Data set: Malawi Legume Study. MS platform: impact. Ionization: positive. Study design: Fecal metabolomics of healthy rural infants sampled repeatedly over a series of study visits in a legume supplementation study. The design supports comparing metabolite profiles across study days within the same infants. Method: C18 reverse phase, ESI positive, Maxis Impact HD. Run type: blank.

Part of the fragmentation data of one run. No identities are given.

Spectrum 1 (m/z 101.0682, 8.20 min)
100.110 17
101.071 100
101.507 5

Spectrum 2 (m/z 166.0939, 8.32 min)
80.946 15
84.044 6
108.057 7
121.077 4
124.088 100
125.075 7
126.080 10
139.095 5
148.092 5
150.084 5

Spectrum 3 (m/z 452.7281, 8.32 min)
123.044 10
138.127 23
152.913 8
166.118 17
184.131 70
185.134 11
187.036 13
191.015 8
201.812 8
218.935 7
224.872 12
244.030 13
259.034 8
264.992 7
268.303 9
270.289 14
270.315 45
284.815 12
285.815 7
310.306 9
311.150 7
324.297 14
324.327 8
352.807 10
362.815 7
364.356 8
400.825 7
408.425 13
408.906 8
409.429 17
434.403 10
436.417 100
437.383 20
437.417 15

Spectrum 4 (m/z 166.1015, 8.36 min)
123.091 8
124.087 100
125.073 7
125.092 6
148.082 14
149.087 9
166.098 69

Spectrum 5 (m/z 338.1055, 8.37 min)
80.947 8
95.083 15
111.060 13
121.103 10
128.105 19
156.143 8
169.034 11
179.055 11
181.160 13
197.105 13
224.882 8
249.993 10
268.261 12
272.882 13
296.148 10
308.866 11
308.898 8
321.252 11
321.320 14
338.109 100

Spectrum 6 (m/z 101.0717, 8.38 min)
75.951 7
101.071 100

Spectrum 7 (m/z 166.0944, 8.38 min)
84.045 6
108.946 7
124.086 100
125.082 12
135.967 7
149.078 5

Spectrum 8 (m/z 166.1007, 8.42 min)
83.061 12
107.058 5
124.088 91
125.077 12
126.070 13
149.078 6
166.099 100

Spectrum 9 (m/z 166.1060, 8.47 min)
115.965 13
124.085 100
125.065 24
125.084 12
148.080 19
150.065 18
162.014 12

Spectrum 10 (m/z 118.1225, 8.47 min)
100.114 72
118.125 100

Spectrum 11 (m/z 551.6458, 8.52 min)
101.120 27
115.074 23
117.089 35
145.020 21
184.891 22
186.125 44
190.900 55
224.839 23
244.170 27
247.163 35
252.086 30
282.277 72
288.190 23
298.345 100
299.305 29
299.353 56
384.736 38
435.859 23
535.509 35
545.406 20

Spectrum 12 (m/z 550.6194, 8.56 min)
77.992 47
177.065 32
177.091 21
177.118 24
183.022 21
184.890 56
209.078 37
212.037 26
216.925 23
225.109 28
244.067 26
252.871 25
281.260 21
298.326 32
298.354 100
355.080 26
383.747 21
424.779 23
458.745 27
535.491 29
535.524 28
536.545 32
547.440 23
547.492 57
548.328 23
548.726 26

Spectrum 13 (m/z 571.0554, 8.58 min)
80.942 11
87.048 15
90.976 13
95.085 13
101.096 11
117.090 17
138.048 12
162.905 12
175.104 12
175.130 19
197.060 14
206.148 16
215.148 20
231.204 17
240.012 12
247.135 18
267.844 13
273.272 13
275.840 15
282.269 12
291.214 18
300.292 25
308.871 15
313.194 13
317.203 11
329.207 11
400.741 11
402.777 11
419.163 16
428.524 11
497.654 11
522.646 13
534.660 11
554.367 11
568.569 100
571.055 78

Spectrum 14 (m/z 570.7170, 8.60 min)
80.949 9
81.031 4
120.972 7
157.102 5
162.010 5
175.138 5
184.890 5
200.127 5
215.144 6
252.271 5
259.289 6
270.186 5
286.856 5
291.217 10
300.290 14
302.201 5
309.222 5
331.721 5
403.147 6
437.784 6
439.194 4
516.668 7
524.904 7
526.436 4
551.704 7
563.382 4
567.859 6
568.567 14
568.673 4
570.716 100

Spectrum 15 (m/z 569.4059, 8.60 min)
117.093 42
144.897 30
151.003 32
169.036 30
172.059 33
186.128 100
206.893 39
227.056 37
233.029 31
244.171 28
248.166 35
252.274 35
268.239 32
273.183 79
282.277 42
283.266 44
284.816 33
285.806 32
300.290 70
306.208 30
311.316 32
312.323 32
380.251 32
424.736 28
448.294 32
451.000 33
504.668 30
505.340 28
525.363 49
525.857 59
531.479 30
545.441 28
549.448 32
564.779 28

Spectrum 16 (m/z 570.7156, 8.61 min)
81.028 3
100.082 2
116.087 2
117.089 5
123.038 2
184.893 3
186.127 4
200.945 3
203.103 2
215.124 4
284.818 2
290.171 2
291.206 2
295.892 2
300.290 6
325.223 4
335.760 2
342.775 3
353.240 2
403.732 2
447.716 3
453.386 2
487.331 3
500.724 2
525.381 2
568.460 3
568.572 11
570.723 100

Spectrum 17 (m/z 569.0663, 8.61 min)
162.049 42
175.130 46
176.991 47
233.003 51
233.171 51
242.891 56
281.284 44
282.280 100
291.215 42
295.065 47
300.294 47
301.291 47
310.090 58
326.234 56
332.296 53
343.772 47
345.175 46
352.776 46
352.806 84
353.810 44
485.083 68
553.419 42

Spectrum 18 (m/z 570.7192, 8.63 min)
81.032 9
100.084 2
117.091 10
152.009 3
184.888 3
186.123 5
195.174 2
215.148 10
255.127 2
282.264 3
284.808 2
300.289 7
306.202 2
311.215 2
327.216 2
329.194 2
344.800 3
400.742 3
401.296 3
487.345 2
529.004 2
563.395 2
564.382 2
565.781 4
567.525 3
568.565 12
568.707 2
570.718 100

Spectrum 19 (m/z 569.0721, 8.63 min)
144.078 53
175.131 64
184.890 61
206.878 58
284.812 100
311.320 71
312.316 63
325.209 59
342.216 49
343.190 56
345.284 49
352.803 93
400.732 80
438.754 64
484.677 51
509.412 56
512.285 80
521.878 59
554.380 61
563.377 47
566.035 56
566.543 78

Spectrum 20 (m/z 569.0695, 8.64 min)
111.116 41
117.090 96
158.963 41
175.134 57
186.123 100
190.900 57
203.125 37
215.146 93
244.158 61
252.871 55
266.184 40
283.282 49
300.287 73
313.196 35
332.218 43
389.256 35
398.742 38
479.453 37
532.813 60
564.072 46
567.368 43

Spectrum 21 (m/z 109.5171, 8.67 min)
97.005 100
98.014 36
106.016 60

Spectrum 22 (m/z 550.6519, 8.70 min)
108.068 45
133.083 26
137.108 48
146.106 27
158.972 52
166.133 34
182.896 27
190.117 42
190.909 55
208.911 34
217.960 43
222.121 38
224.034 30
260.946 27
267.247 32
278.887 40
284.829 31
295.947 26
296.847 29
297.259 34
298.350 97
299.351 100
300.363 27
313.294 30
335.259 25
350.247 36
372.168 26
380.077 31
402.749 27
466.673 26
485.682 25
511.399 29
547.376 25
547.477 27
548.613 35
548.869 31

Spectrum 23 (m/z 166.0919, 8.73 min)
84.023 8
84.046 13
107.061 14
108.046 11
123.089 11
124.085 100
125.090 16
148.085 9
148.107 7
150.030 9
151.015 7

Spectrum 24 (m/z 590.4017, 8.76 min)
81.031 7
99.082 6
117.088 11
175.131 4
181.158 4
184.884 5
185.900 3
215.144 7
226.952 4
236.246 3
252.881 8
253.287 4
255.158 4
267.181 9
291.219 10
309.326 8
310.309 6
379.005 4
380.258 3
447.293 5
451.983 4
509.293 4
538.789 4
563.356 4
582.499 6
586.000 4
587.548 100
588.323 3
588.392 5
588.549 65
588.889 8
590.403 74

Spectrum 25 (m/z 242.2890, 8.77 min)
85.099 45
162.064 51
184.891 100
202.116 37
228.871 26

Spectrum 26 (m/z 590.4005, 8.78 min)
81.032 10
117.092 4
175.133 8
184.890 4
186.128 5
187.039 2
217.115 2
227.811 2
229.003 3
233.172 2
247.825 2
264.268 3
284.828 2
303.166 2
310.316 2
320.870 2
352.801 6
384.741 2
563.357 2
587.545 74
588.471 2
588.556 32
588.881 3
590.399 100

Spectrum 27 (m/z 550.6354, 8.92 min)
80.949 2
149.135 1
152.964 1
158.964 2
184.886 3
189.164 1
190.901 1
216.921 3
237.114 2
237.986 1
251.092 1
285.815 2
298.346 9
299.350 1
325.832 2
351.812 2
368.023 1
383.160 1
404.005 1
405.113 1
405.160 2
448.226 1
458.041 1
480.958 1
489.472 2
499.989 1
502.692 1
504.681 2
523.065 1
526.405 1
546.049 1
547.347 2
548.299 1
548.371 2
548.655 2
550.631 100

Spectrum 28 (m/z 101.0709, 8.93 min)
100.076 15
100.112 12
101.072 100
101.121 2

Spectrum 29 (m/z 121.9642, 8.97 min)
84.046 23
121.966 100

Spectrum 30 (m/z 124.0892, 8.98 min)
83.060 2
124.087 100

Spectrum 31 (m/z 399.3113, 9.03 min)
87.977 10
90.975 23
158.962 7
170.027 16
184.887 35
188.913 16
205.044 6
227.953 6
231.083 8
232.080 6
233.025 5
282.903 5
284.813 9
285.818 5
286.818 8
299.161 6
302.828 9
303.828 7
352.660 6
352.806 8
397.298 10
399.309 100

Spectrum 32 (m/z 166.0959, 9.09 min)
80.948 5
84.043 7
85.038 5
85.076 3
97.077 3
124.087 100
125.078 9
147.085 3
148.089 9

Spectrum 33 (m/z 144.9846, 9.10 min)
121.966 100
123.965 11
131.962 6
144.981 32

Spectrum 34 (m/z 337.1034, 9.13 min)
83.085 5
87.979 6
178.120 8
190.907 4
191.039 5
264.131 8
270.885 5
278.152 6
279.157 7
321.314 5
322.277 4
335.155 5
337.106 100

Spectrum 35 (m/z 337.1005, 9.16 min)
83.085 46
165.069 46
169.034 100
184.884 46
196.852 41
224.159 49
226.951 61
257.911 71
271.039 71
335.193 46

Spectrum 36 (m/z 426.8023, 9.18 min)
80.947 5
90.976 100
107.963 7
129.995 10
139.150 5
140.910 8
141.050 5
159.120 7
162.911 5
167.077 5
174.921 7
182.071 7
184.143 7
185.141 9
190.904 19
216.924 7
226.949 6
242.282 10
243.938 8
244.847 12
253.145 5
258.886 11
284.820 9
299.197 5
310.817 6
312.831 6
336.325 6
344.981 5
352.055 5
367.141 5
367.208 5
379.951 7
386.989 5
408.394 8
425.214 17
425.293 14

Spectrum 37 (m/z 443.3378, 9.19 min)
81.070 8
82.945 6
90.980 6
107.967 23
175.022 5
177.003 4
184.888 13
195.944 7
202.905 6
210.960 4
217.109 5
236.987 7
253.927 6
263.964 6
267.250 7
289.061 6
301.958 5
325.901 6
358.186 7
376.007 6
383.202 5
384.219 6
399.239 7
401.004 6
441.289 10
443.335 100

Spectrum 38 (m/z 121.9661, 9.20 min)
83.056 21
121.966 100

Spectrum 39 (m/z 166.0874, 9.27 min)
84.043 6
124.086 100
125.070 20
138.056 4
147.070 7
148.087 20
149.070 4
149.087 5

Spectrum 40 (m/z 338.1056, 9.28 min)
95.082 12
138.052 14
151.108 11
153.166 10
163.144 18
168.043 13
169.032 18
170.028 11
188.122 9
193.076 10
200.866 11
268.966 16
269.021 11
269.190 11
297.000 16
319.230 11
336.191 15
338.109 100
